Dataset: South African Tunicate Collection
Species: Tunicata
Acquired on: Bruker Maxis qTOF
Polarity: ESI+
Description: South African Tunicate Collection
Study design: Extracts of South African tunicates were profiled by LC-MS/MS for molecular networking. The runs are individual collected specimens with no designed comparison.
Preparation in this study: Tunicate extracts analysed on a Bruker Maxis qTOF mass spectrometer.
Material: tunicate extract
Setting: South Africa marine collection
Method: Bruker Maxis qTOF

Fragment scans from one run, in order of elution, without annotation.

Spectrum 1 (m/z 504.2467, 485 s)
    99.059 | 6
    121.066 | 8
    133.064 | 6
    133.089 | 7
    135.081 | 8
    141.050 | 8
    145.100 | 6
    155.069 | 14
    171.062 | 7
    179.098 | 6
    184.075 | 16
    200.103 | 15
    209.039 | 6
    209.191 | 75
    210.117 | 7
    210.191 | 6
    230.111 | 13
    233.080 | 16
    243.119 | 7
    247.211 | 9
    280.301 | 8
    293.174 | 100
    294.177 | 27
    295.223 | 9
    295.310 | 9
    296.258 | 7
    315.191 | 11
    359.204 | 12
    381.186 | 19
    381.796 | 6
    421.220 | 8
    443.772 | 7
    485.348 | 32
    486.346 | 20
    502.371 | 17
    504.249 | 71

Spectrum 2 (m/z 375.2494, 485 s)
    107.049 | 6
    125.059 | 5
    145.104 | 6
    152.058 | 5
    163.083 | 7
    170.076 | 6
    178.141 | 7
    185.082 | 5
    209.194 | 6
    210.195 | 7
    218.083 | 7
    219.171 | 7
    248.148 | 6
    249.153 | 7
    259.185 | 5
    264.242 | 8
    279.178 | 18
    284.204 | 7
    285.234 | 7
    293.163 | 5
    293.734 | 7
    315.194 | 13
    333.170 | 5
    345.234 | 4
    346.216 | 7
    355.259 | 4
    355.308 | 5
    360.281 | 7
    360.331 | 9
    361.221 | 10
    372.293 | 7
    373.198 | 9
    373.256 | 12
    373.312 | 12
    375.251 | 100

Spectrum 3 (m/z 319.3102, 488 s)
    66.919 | 6
    109.074 | 7
    124.092 | 4
    146.063 | 4
    149.064 | 3
    151.123 | 4
    169.097 | 3
    173.093 | 3
    188.114 | 4
    203.149 | 7
    255.166 | 4
    255.208 | 4
    257.235 | 4
    258.193 | 3
    265.252 | 4
    285.173 | 4
    301.228 | 4
    303.225 | 3
    309.258 | 4
    317.208 | 7
    317.244 | 6
    317.321 | 5
    319.311 | 100

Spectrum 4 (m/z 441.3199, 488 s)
    106.129 | 6
    113.074 | 5
    121.063 | 9
    123.083 | 6
    127.147 | 7
    133.089 | 9
    144.091 | 9
    161.133 | 7
    163.116 | 5
    165.090 | 18
    171.081 | 8
    207.099 | 7
    209.130 | 5
    209.191 | 13
    221.191 | 7
    223.205 | 5
    224.098 | 5
    231.173 | 100
    232.176 | 26
    233.082 | 6
    233.169 | 6
    235.173 | 13
    235.205 | 5
    237.183 | 6
    249.184 | 24
    250.187 | 6
    291.235 | 7
    301.225 | 5
    308.224 | 6
    315.181 | 29
    316.185 | 10
    366.283 | 5
    388.329 | 5
    392.242 | 6
    439.324 | 6
    441.320 | 12

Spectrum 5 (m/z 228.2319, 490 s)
    135.113 | 7
    142.079 | 7
    169.127 | 5
    173.134 | 5
    191.185 | 4
    200.099 | 5
    209.156 | 11
    212.144 | 5
    226.187 | 8
    228.234 | 100

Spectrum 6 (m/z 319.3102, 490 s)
    109.076 | 6
    110.099 | 7
    150.097 | 8
    151.150 | 6
    161.136 | 5
    199.082 | 7
    265.310 | 7
    275.224 | 5
    279.198 | 10
    281.191 | 11
    300.241 | 5
    303.228 | 6
    308.720 | 8
    317.174 | 5
    317.211 | 5
    317.254 | 5
    317.318 | 5
    319.311 | 100

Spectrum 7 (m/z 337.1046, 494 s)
    147.117 | 4
    149.005 | 4
    197.157 | 3
    221.231 | 4
    223.201 | 3
    224.132 | 3
    233.226 | 4
    253.223 | 3
    277.173 | 5
    280.301 | 4
    304.197 | 4
    312.688 | 4
    317.165 | 3
    317.286 | 3
    318.312 | 5
    318.883 | 7
    320.327 | 3
    321.244 | 5
    321.281 | 4
    331.165 | 3
    335.187 | 4
    335.252 | 4
    335.297 | 4
    337.105 | 100

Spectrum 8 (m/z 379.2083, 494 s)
    95.090 | 3
    113.059 | 3
    125.060 | 3
    129.073 | 6
    143.072 | 6
    155.101 | 3
    157.102 | 2
    157.141 | 3
    175.115 | 3
    184.078 | 3
    185.081 | 2
    209.131 | 3
    265.146 | 2
    296.114 | 4
    318.184 | 2
    319.190 | 2
    344.228 | 2
    355.251 | 3
    358.271 | 5
    361.276 | 2
    362.344 | 3
    363.318 | 4
    376.249 | 7
    377.251 | 11
    377.305 | 4
    379.209 | 100

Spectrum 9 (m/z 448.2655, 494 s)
    133.089 | 8
    137.097 | 7
    149.017 | 9
    149.100 | 7
    152.059 | 10
    153.125 | 9
    154.083 | 7
    159.115 | 13
    162.127 | 9
    163.120 | 9
    180.135 | 7
    187.109 | 11
    194.116 | 6
    205.124 | 9
    223.206 | 100
    224.208 | 15
    225.179 | 6
    229.083 | 7
    229.118 | 7
    229.156 | 11
    234.109 | 7
    236.123 | 6
    237.189 | 6
    239.199 | 7
    243.182 | 11
    261.183 | 44
    262.190 | 18
    263.217 | 5
    283.168 | 8
    287.202 | 10
    326.205 | 7
    416.799 | 7
    430.327 | 6
    439.766 | 8
    446.343 | 10
    448.266 | 34

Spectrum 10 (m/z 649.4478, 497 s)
    107.088 | 5
    142.945 | 5
    144.039 | 6
    147.120 | 5
    149.131 | 5
    155.082 | 5
    184.074 | 22
    236.152 | 6
    253.055 | 5
    316.260 | 7
    323.150 | 7
    326.334 | 11
    331.344 | 6
    333.172 | 9
    337.104 | 27
    338.112 | 13
    339.188 | 8
    339.242 | 6
    349.179 | 8
    355.276 | 5
    366.239 | 36
    376.247 | 7
    379.203 | 5
    405.877 | 5
    448.788 | 5
    497.325 | 6
    529.416 | 6
    544.786 | 5
    563.748 | 5
    639.371 | 5
    646.362 | 7
    646.412 | 6
    646.467 | 8
    646.887 | 5
    647.474 | 7
    649.449 | 100

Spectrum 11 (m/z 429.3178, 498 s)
    129.046 | 6
    145.100 | 4
    152.111 | 6
    159.127 | 4
    175.153 | 5
    189.092 | 5
    189.127 | 4
    191.103 | 4
    205.134 | 10
    207.132 | 5
    209.193 | 17
    221.190 | 5
    222.124 | 4
    223.206 | 41
    225.120 | 4
    241.127 | 4
    245.183 | 9
    255.065 | 4
    265.022 | 6
    280.194 | 11
    285.183 | 7
    309.272 | 4
    311.175 | 4
    327.078 | 7
    331.155 | 6
    355.750 | 6
    377.309 | 6
    409.305 | 9
    411.249 | 8
    412.354 | 6
    415.294 | 6
    426.807 | 4
    427.185 | 6
    427.237 | 5
    427.284 | 5
    429.319 | 100

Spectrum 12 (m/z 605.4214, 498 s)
    152.885 | 5
    157.102 | 6
    179.074 | 5
    184.072 | 7
    221.228 | 4
    222.152 | 5
    223.217 | 4
    245.073 | 4
    269.160 | 4
    270.158 | 4
    297.174 | 5
    297.240 | 9
    302.258 | 4
    305.243 | 6
    309.245 | 7
    317.175 | 7
    318.245 | 6
    319.163 | 6
    330.240 | 7
    331.223 | 5
    332.242 | 5
    333.165 | 7
    334.171 | 6
    337.110 | 10
    366.239 | 6
    433.749 | 5
    435.777 | 5
    449.252 | 6
    451.248 | 6
    473.756 | 5
    491.318 | 5
    505.271 | 6
    537.002 | 4
    585.413 | 5
    603.412 | 11
    605.421 | 100

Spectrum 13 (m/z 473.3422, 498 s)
    133.066 | 10
    135.031 | 8
    135.119 | 8
    137.127 | 8
    145.103 | 7
    151.076 | 14
    152.059 | 7
    159.059 | 8
    167.082 | 8
    169.098 | 9
    172.077 | 9
    175.971 | 8
    185.128 | 12
    189.097 | 8
    193.051 | 8
    204.033 | 6
    207.064 | 16
    223.210 | 9
    225.079 | 27
    245.186 | 11
    251.204 | 7
    267.198 | 10
    269.209 | 8
    293.176 | 7
    312.213 | 8
    316.207 | 7
    331.742 | 8
    336.260 | 8
    366.806 | 7
    370.273 | 8
    421.837 | 8
    455.307 | 10
    470.335 | 9
    471.328 | 11
    471.413 | 9
    473.345 | 100

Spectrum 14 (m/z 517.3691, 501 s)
    150.065 | 3
    157.103 | 4
    172.119 | 2
    184.072 | 3
    210.970 | 3
    215.154 | 3
    220.144 | 3
    223.209 | 14
    233.159 | 4
    253.175 | 3
    255.042 | 3
    279.170 | 3
    290.209 | 4
    293.172 | 13
    293.212 | 6
    293.219 | 4
    293.247 | 9
    294.177 | 5
    294.280 | 7
    295.166 | 4
    295.227 | 7
    295.277 | 3
    297.144 | 4
    297.181 | 3
    297.241 | 85
    298.245 | 8
    298.285 | 3
    354.757 | 3
    359.200 | 4
    373.226 | 3
    406.268 | 3
    446.781 | 3
    500.376 | 4
    511.355 | 3
    515.368 | 3
    517.372 | 100

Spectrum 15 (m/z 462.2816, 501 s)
    109.063 | 5
    133.096 | 6
    145.101 | 7
    150.127 | 6
    152.055 | 5
    177.020 | 5
    183.138 | 24
    184.138 | 9
    213.082 | 5
    220.144 | 6
    221.195 | 9
    223.205 | 100
    224.209 | 20
    237.159 | 5
    237.222 | 15
    238.214 | 7
    239.202 | 82
    240.205 | 28
    243.175 | 12
    245.190 | 8
    246.115 | 5
    256.108 | 6
    283.187 | 5
    287.273 | 6
    288.202 | 5
    312.326 | 7
    324.218 | 5
    334.748 | 5
    350.726 | 6
    362.283 | 6
    412.285 | 5
    437.325 | 5
    460.266 | 22
    460.346 | 6
    460.384 | 7
    462.285 | 35

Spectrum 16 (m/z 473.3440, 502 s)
    112.051 | 3
    133.068 | 2
    151.075 | 5
    152.055 | 2
    161.058 | 2
    162.062 | 2
    183.135 | 3
    189.057 | 2
    197.081 | 3
    205.021 | 2
    207.065 | 3
    223.207 | 9
    225.077 | 8
    245.191 | 3
    249.183 | 5
    251.201 | 6
    252.255 | 2
    252.922 | 2
    253.155 | 2
    254.212 | 3
    254.251 | 2
    263.204 | 5
    276.085 | 2
    281.132 | 4
    285.293 | 2
    286.277 | 2
    299.148 | 3
    325.753 | 2
    370.279 | 3
    441.348 | 2
    443.353 | 3
    453.367 | 2
    470.334 | 3
    471.272 | 2
    471.324 | 2
    473.345 | 100

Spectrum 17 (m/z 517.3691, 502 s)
    153.134 | 3
    166.114 | 3
    186.128 | 5
    187.152 | 3
    215.170 | 3
    223.205 | 9
    245.191 | 4
    261.182 | 3
    263.267 | 3
    269.190 | 3
    282.192 | 3
    292.260 | 4
    293.173 | 16
    293.248 | 10
    294.175 | 4
    294.248 | 5
    294.278 | 6
    295.222 | 3
    297.145 | 4
    297.188 | 4
    297.241 | 100
    298.247 | 16
    298.314 | 4
    299.198 | 3
    299.247 | 3
    309.202 | 4
    309.277 | 3
    359.207 | 3
    363.758 | 3
    405.284 | 5
    406.241 | 3
    455.801 | 3
    465.709 | 3
    499.363 | 4
    515.386 | 3
    517.369 | 64

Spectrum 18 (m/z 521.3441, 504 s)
    115.071 | 6
    124.998 | 9
    223.090 | 5
    223.206 | 19
    239.201 | 8
    244.161 | 7
    261.087 | 6
    267.195 | 7
    283.205 | 7
    285.210 | 6
    297.240 | 100
    298.181 | 8
    298.246 | 33
    299.196 | 10
    299.245 | 10
    299.745 | 7
    301.138 | 16
    301.208 | 9
    313.208 | 6
    317.234 | 6
    353.312 | 9
    364.250 | 8
    381.286 | 6
    388.750 | 6
    394.802 | 7
    401.210 | 7
    433.488 | 6
    447.283 | 5
    498.500 | 5
    499.480 | 7
    501.845 | 5
    504.318 | 6
    507.394 | 5
    518.379 | 8
    519.343 | 5
    521.342 | 97

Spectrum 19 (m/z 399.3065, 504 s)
    107.061 | 6
    129.075 | 7
    149.130 | 6
    153.055 | 5
    157.087 | 5
    163.019 | 6
    208.157 | 7
    215.204 | 4
    223.205 | 8
    234.153 | 4
    255.177 | 5
    287.116 | 4
    329.207 | 6
    339.175 | 4
    356.187 | 4
    378.322 | 8
    380.142 | 6
    396.245 | 7
    397.264 | 9
    399.308 | 100

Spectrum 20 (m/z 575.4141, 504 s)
    95.086 | 6
    121.100 | 6
    131.086 | 9
    133.100 | 6
    152.054 | 8
    164.110 | 6
    169.100 | 8
    171.120 | 6
    173.132 | 7
    184.071 | 7
    190.161 | 6
    199.152 | 7
    205.088 | 8
    223.209 | 10
    235.209 | 6
    239.181 | 6
    239.202 | 9
    242.171 | 6
    251.092 | 6
    290.213 | 8
    297.238 | 14
    309.211 | 8
    310.205 | 8
    311.266 | 8
    324.196 | 7
    333.166 | 11
    337.105 | 6
    338.117 | 7
    393.333 | 10
    556.422 | 12
    557.404 | 12
    558.349 | 6
    572.387 | 6
    573.348 | 9
    573.415 | 10
    575.413 | 100

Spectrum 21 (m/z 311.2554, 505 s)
    112.116 | 8
    139.093 | 7
    153.055 | 15
    163.112 | 9
    191.114 | 6
    198.089 | 6
    209.118 | 23
    216.105 | 5
    223.204 | 6
    228.194 | 8
    237.112 | 24
    238.121 | 5
    245.224 | 6
    249.250 | 7
    251.147 | 8
    251.194 | 7
    253.211 | 7
    255.120 | 29
    256.125 | 9
    291.269 | 14
    293.174 | 13
    293.273 | 9
    294.196 | 5
    294.318 | 22
    295.324 | 9
    296.333 | 18
    300.227 | 7
    303.077 | 8
    308.288 | 5
    309.151 | 5
    309.205 | 13
    309.237 | 11
    309.276 | 21
    309.329 | 33
    311.254 | 100

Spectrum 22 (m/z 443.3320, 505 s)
    59.970 | 6
    125.096 | 5
    152.055 | 9
    153.131 | 5
    157.101 | 6
    158.128 | 9
    159.029 | 7
    160.063 | 6
    173.102 | 8
    175.119 | 5
    181.120 | 16
    183.117 | 7
    189.085 | 6
    194.120 | 6
    208.130 | 16
    223.151 | 6
    223.170 | 6
    223.206 | 68
    224.209 | 18
    227.154 | 5
    232.135 | 7
    243.170 | 5
    261.095 | 5
    270.289 | 7
    275.708 | 7
    289.231 | 7
    297.248 | 6
    301.219 | 5
    392.281 | 7
    409.351 | 6
    424.333 | 6
    427.352 | 7
    441.286 | 7
    441.331 | 13
    441.817 | 7
    443.335 | 100

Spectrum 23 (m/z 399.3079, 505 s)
    152.058 | 7
    183.179 | 9
    184.076 | 11
    195.060 | 5
    237.181 | 6
    255.123 | 5
    255.213 | 5
    267.212 | 11
    295.221 | 8
    300.288 | 6
    339.277 | 6
    341.781 | 9
    342.235 | 8
    356.222 | 5
    380.262 | 9
    381.310 | 6
    397.195 | 5
    397.236 | 10
    399.308 | 100

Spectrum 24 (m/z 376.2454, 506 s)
    121.101 | 4
    129.068 | 4
    133.098 | 4
    143.088 | 4
    144.089 | 3
    149.017 | 7
    149.138 | 4
    159.102 | 4
    161.135 | 4
    171.114 | 3
    175.109 | 3
    184.071 | 3
    185.134 | 3
    189.094 | 6
    194.090 | 4
    195.126 | 5
    202.059 | 4
    202.123 | 3
    217.131 | 3
    243.137 | 4
    266.151 | 3
    266.196 | 4
    289.168 | 3
    289.256 | 3
    294.153 | 4
    301.290 | 4
    315.116 | 3
    319.283 | 9
    362.342 | 15
    369.955 | 4
    373.321 | 3
    374.226 | 5
    374.268 | 5
    376.246 | 100

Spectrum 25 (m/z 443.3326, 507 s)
    95.088 | 3
    135.117 | 3
    145.099 | 6
    164.116 | 3
    169.100 | 3
    181.125 | 8
    184.069 | 4
    208.137 | 7
    209.190 | 6
    223.204 | 21
    224.205 | 6
    226.139 | 9
    227.152 | 3
    237.123 | 3
    261.176 | 5
    268.156 | 5
    271.213 | 3
    294.733 | 4
    297.235 | 3
    299.233 | 5
    306.215 | 4
    314.238 | 3
    315.235 | 4
    316.246 | 4
    317.254 | 3
    333.741 | 4
    336.202 | 4
    339.280 | 4
    421.788 | 4
    423.772 | 4
    424.323 | 3
    425.304 | 3
    427.297 | 5
    441.333 | 5
    441.377 | 5
    443.334 | 100

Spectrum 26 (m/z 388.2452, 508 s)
    109.068 | 12
    131.083 | 8
    137.052 | 5
    149.026 | 21
    152.065 | 6
    167.033 | 5
    171.082 | 7
    181.050 | 11
    182.053 | 5
    182.091 | 7
    183.061 | 5
    184.076 | 5
    194.030 | 7
    199.061 | 12
    200.063 | 6
    251.179 | 8
    255.121 | 7
    272.196 | 5
    276.117 | 7
    284.012 | 7
    369.253 | 6
    371.241 | 5
    385.289 | 10
    386.295 | 8
    386.331 | 8
    388.244 | 100

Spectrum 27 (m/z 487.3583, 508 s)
    113.099 | 6
    151.087 | 6
    161.063 | 4
    179.074 | 4
    189.056 | 6
    203.177 | 7
    207.065 | 6
    213.174 | 5
    223.203 | 6
    225.076 | 13
    233.054 | 5
    239.197 | 6
    245.185 | 6
    249.182 | 22
    251.127 | 5
    253.214 | 7
    261.105 | 5
    261.182 | 11
    262.190 | 7
    263.195 | 4
    267.179 | 5
    271.127 | 9
    277.062 | 4
    281.141 | 11
    299.146 | 8
    309.218 | 4
    369.283 | 5
    372.899 | 5
    415.273 | 5
    425.776 | 5
    449.311 | 4
    471.304 | 4
    475.835 | 5
    484.346 | 7
    485.241 | 4
    487.361 | 100

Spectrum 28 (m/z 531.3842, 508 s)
    163.127 | 5
    169.100 | 4
    175.132 | 4
    178.096 | 5
    184.076 | 6
    210.978 | 5
    223.198 | 4
    228.118 | 5
    239.200 | 8
    241.216 | 5
    260.193 | 4
    261.179 | 4
    275.180 | 5
    286.165 | 5
    290.209 | 12
    291.231 | 5
    293.169 | 7
    293.210 | 4
    297.240 | 23
    298.245 | 8
    307.193 | 6
    309.197 | 7
    309.276 | 22
    309.691 | 5
    311.260 | 12
    312.256 | 5
    316.223 | 5
    320.095 | 5
    326.270 | 6
    327.188 | 4
    362.243 | 5
    388.278 | 5
    471.806 | 6
    529.319 | 8
    529.376 | 4
    531.386 | 100

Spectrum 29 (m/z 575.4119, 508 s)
    153.131 | 7
    182.121 | 7
    184.071 | 15
    205.087 | 7
    220.167 | 10
    223.208 | 15
    239.093 | 9
    261.187 | 6
    265.191 | 10
    281.191 | 7
    290.210 | 14
    297.238 | 46
    298.247 | 28
    311.254 | 16
    316.222 | 7
    323.191 | 7
    325.167 | 6
    336.690 | 7
    337.113 | 9
    367.310 | 10
    376.251 | 6
    409.807 | 7
    416.402 | 7
    436.770 | 7
    460.352 | 6
    466.817 | 7
    502.423 | 7
    515.318 | 16
    519.291 | 6
    535.317 | 7
    556.413 | 19
    557.426 | 11
    572.401 | 13
    573.351 | 15
    573.405 | 18
    575.411 | 100

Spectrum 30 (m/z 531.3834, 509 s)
    93.070 | 7
    147.083 | 6
    183.133 | 6
    184.086 | 8
    191.149 | 8
    209.171 | 8
    223.206 | 8
    224.148 | 8
    239.198 | 6
    264.167 | 8
    271.092 | 7
    293.227 | 7
    297.238 | 18
    301.142 | 6
    301.177 | 10
    302.151 | 7
    307.188 | 11
    307.260 | 7
    308.192 | 9
    309.195 | 6
    309.236 | 9
    309.278 | 8
    310.279 | 10
    311.256 | 48
    324.195 | 7
    345.131 | 6
    376.247 | 6
    380.267 | 6
    381.206 | 7
    393.226 | 6
    409.767 | 7
    423.813 | 7
    454.334 | 8
    529.324 | 9
    529.378 | 8
    531.386 | 100

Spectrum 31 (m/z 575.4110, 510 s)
    95.084 | 7
    125.002 | 7
    131.084 | 13
    157.103 | 7
    159.114 | 6
    169.101 | 7
    173.133 | 7
    180.225 | 7
    184.079 | 10
    205.090 | 8
    251.095 | 7
    297.242 | 13
    300.225 | 10
    301.149 | 8
    307.263 | 6
    311.257 | 9
    312.268 | 7
    323.338 | 8
    325.164 | 9
    327.221 | 7
    369.344 | 10
    404.216 | 7
    449.316 | 7
    456.804 | 7
    463.284 | 8
    480.002 | 8
    515.314 | 11
    516.308 | 9
    519.294 | 8
    556.411 | 14
    557.413 | 9
    557.810 | 8
    569.197 | 8
    573.331 | 9
    573.472 | 7
    575.413 | 100

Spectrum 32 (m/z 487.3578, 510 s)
    51.041 | 4
    104.883 | 4
    149.100 | 3
    152.057 | 6
    184.078 | 6
    189.051 | 3
    209.187 | 3
    223.212 | 3
    224.207 | 3
    225.077 | 7
    226.091 | 3
    237.145 | 4
    245.184 | 5
    250.214 | 3
    251.159 | 4
    251.203 | 3
    253.214 | 8
    259.209 | 4
    261.101 | 3
    261.182 | 10
    267.234 | 3
    273.190 | 7
    281.213 | 3
    282.140 | 3
    347.220 | 4
    387.413 | 4
    398.270 | 4
    411.277 | 3
    422.290 | 4
    441.383 | 4
    453.279 | 4
    481.319 | 7
    484.374 | 4
    485.285 | 5
    485.321 | 8
    487.360 | 100

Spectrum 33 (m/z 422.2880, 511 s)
    99.048 | 7
    105.085 | 8
    125.057 | 7
    133.082 | 6
    135.082 | 5
    135.119 | 6
    136.928 | 7
    143.112 | 7
    149.021 | 5
    153.145 | 6
    163.117 | 5
    167.108 | 5
    176.106 | 9
    177.113 | 6
    180.140 | 7
    184.076 | 16
    193.144 | 8
    194.119 | 16
    195.097 | 6
    208.131 | 8
    209.116 | 9
    239.151 | 12
    250.144 | 27
    251.152 | 9
    252.146 | 7
    270.162 | 7
    297.221 | 7
    301.184 | 11
    310.175 | 7
    365.192 | 6
    393.256 | 7
    398.252 | 7
    404.344 | 9
    419.792 | 7
    420.378 | 9
    422.291 | 100

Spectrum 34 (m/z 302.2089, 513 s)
    95.082 | 7
    109.101 | 6
    129.067 | 5
    129.093 | 7
    133.100 | 7
    147.115 | 6
    149.100 | 7
    157.069 | 8
    161.093 | 7
    162.000 | 7
    185.160 | 6
    245.155 | 7
    245.182 | 12
    259.214 | 8
    261.180 | 5
    264.237 | 6
    282.316 | 10
    283.315 | 5
    287.241 | 7
    300.165 | 6
    300.237 | 14
    300.279 | 8
    302.209 | 100

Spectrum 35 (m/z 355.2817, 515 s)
    107.086 | 2
    131.088 | 2
    137.057 | 2
    152.058 | 2
    159.122 | 2
    164.108 | 3
    165.095 | 2
    183.100 | 12
    184.070 | 3
    184.106 | 3
    201.114 | 3
    209.083 | 2
    215.179 | 3
    223.151 | 1
    226.116 | 2
    233.230 | 2
    284.178 | 2
    285.218 | 2
    294.321 | 1
    303.161 | 1
    313.179 | 2
    313.219 | 2
    313.290 | 3
    331.300 | 6
    332.299 | 3
    333.303 | 2
    335.294 | 2
    336.307 | 3
    338.340 | 5
    353.247 | 2
    355.282 | 100

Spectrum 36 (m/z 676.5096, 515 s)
    176.105 | 4
    177.115 | 3
    184.073 | 4
    194.117 | 4
    212.127 | 4
    276.118 | 5
    277.129 | 3
    311.256 | 15
    312.260 | 3
    328.223 | 4
    334.213 | 2
    388.246 | 100
    389.249 | 27
    390.251 | 5
    393.222 | 2
    673.403 | 3
    673.473 | 2

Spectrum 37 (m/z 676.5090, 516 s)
    184.075 | 7
    212.126 | 4
    276.123 | 7
    277.126 | 2
    311.256 | 12
    312.257 | 5
    388.247 | 100
    389.252 | 25
    390.250 | 4

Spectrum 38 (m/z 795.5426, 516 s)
    124.999 | 6
    152.059 | 10
    184.074 | 83
    185.083 | 14
    225.072 | 8
    245.279 | 8
    303.226 | 6
    308.326 | 9
    329.176 | 5
    340.362 | 5
    341.256 | 5
    355.285 | 10
    363.192 | 6
    368.257 | 9
    377.169 | 5
    377.223 | 10
    388.240 | 8
    401.239 | 8
    410.261 | 7
    412.352 | 6
    462.286 | 6
    504.335 | 7
    511.300 | 6
    515.322 | 6
    519.365 | 8
    549.476 | 6
    583.227 | 8
    792.579 | 6
    793.522 | 6
    793.576 | 10
    793.645 | 22
    795.547 | 100

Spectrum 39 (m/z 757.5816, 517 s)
    98.982 | 7
    168.080 | 7
    184.074 | 100
    185.077 | 15
    222.128 | 8
    272.206 | 7
    276.119 | 10
    295.690 | 7
    301.328 | 8
    310.309 | 5
    311.258 | 13
    313.188 | 8
    326.341 | 6
    327.233 | 7
    337.109 | 6
    362.344 | 6
    388.246 | 52
    389.253 | 19
    393.220 | 11
    393.314 | 7
    397.245 | 10
    405.216 | 8
    410.292 | 8
    421.245 | 10
    463.273 | 6
    465.303 | 6
    471.255 | 7
    474.281 | 10
    475.299 | 9
    476.327 | 5
    544.470 | 7
    629.393 | 9
    753.525 | 8
    754.482 | 9
    754.528 | 6
    757.580 | 47

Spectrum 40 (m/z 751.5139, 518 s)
    124.997 | 6
    133.087 | 5
    148.118 | 6
    167.110 | 6
    184.074 | 40
    185.073 | 5
    194.120 | 9
    206.159 | 5
    276.122 | 11
    279.187 | 5
    287.077 | 6
    302.208 | 11
    311.257 | 5
    312.251 | 5
    377.688 | 5
    388.246 | 53
    389.252 | 11
    391.318 | 6
    397.232 | 8
    422.659 | 5
    427.111 | 5
    452.677 | 5
    462.284 | 10
    463.264 | 13
    465.303 | 5
    468.255 | 5
    529.832 | 6
    571.876 | 9
    612.533 | 5
    722.391 | 5
    748.459 | 7
    749.447 | 10
    749.529 | 6
    749.570 | 5
    749.626 | 6
    751.515 | 100
